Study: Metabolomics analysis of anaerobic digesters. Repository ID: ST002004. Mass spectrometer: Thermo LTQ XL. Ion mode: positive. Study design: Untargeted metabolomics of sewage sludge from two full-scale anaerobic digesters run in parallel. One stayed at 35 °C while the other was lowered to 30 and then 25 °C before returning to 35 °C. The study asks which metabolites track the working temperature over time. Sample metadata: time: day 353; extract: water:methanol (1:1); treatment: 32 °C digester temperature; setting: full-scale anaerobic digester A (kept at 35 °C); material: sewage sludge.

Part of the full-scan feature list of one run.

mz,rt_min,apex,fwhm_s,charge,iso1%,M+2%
398.002,13.51,7.9e3,10,-,-,-
568.331,13.52,1.0e4,16,-,-,-
114.892,13.52,9.9e3,14,-,-,-
373.018,13.55,1.1e4,6,-,-,-
82.026,13.57,1.6e4,19,-,-,-
346.052,13.57,1.1e4,12,-,-,-
325.073,13.58,4.1e4,5,-,-,-
288.117,13.58,1.5e4,13,-,-,-
267.968,13.58,1.4e4,40,-,-,-
480.280,13.58,1.3e4,11,-,-,-
286.107,13.60,2.4e4,22,-,-,-
60.045,13.61,1.4e4,9,-,-,-
402.027,13.61,8.1e3,12,-,-,-
375.016,13.63,1.1e4,6,-,-,-
286.083,13.64,1.0e4,25,-,-,-
140.001,13.66,1.9e5,15,-,-,-
101.071,13.66,4.8e4,21,-,-,-
118.086,13.66,3.1e4,14,-,-,-
96.922,13.66,3.0e4,15,-,-,-
284.085,13.66,2.1e4,15,-,-,-
61.047,13.66,1.6e4,17,-,-,-
114.893,13.66,1.1e4,17,-,-,-
158.012,13.69,1.4e5,3,-,-,-
59.059,13.69,3.0e4,6,-,-,-
376.932,13.69,1.3e4,7,-,-,-
222.005,13.70,9.3e4,39,-,-,-
278.955,13.70,8.3e4,43,-,-,-
98.975,13.70,4.3e4,9,-,-,-
60.063,13.70,2.2e4,20,-,-,-
344.984,13.70,1.0e4,6,-,-,-
180.978,13.72,3.7e5,43,-,-,-
240.015,13.72,2.4e4,47,-,-,-
166.113,13.72,1.4e4,47,-,-,-
420.971,13.72,1.4e4,33,-,-,-
572.943,13.72,1.2e4,11,-,-,-
83.060,13.72,8.4e3,23,-,-,-
199.039,13.73,3.0e5,14,-,-,-
201.026,13.73,2.0e5,14,-,-,-
131.117,13.73,9.4e4,18,-,-,-
158.984,13.73,2.5e4,14,-,-,-
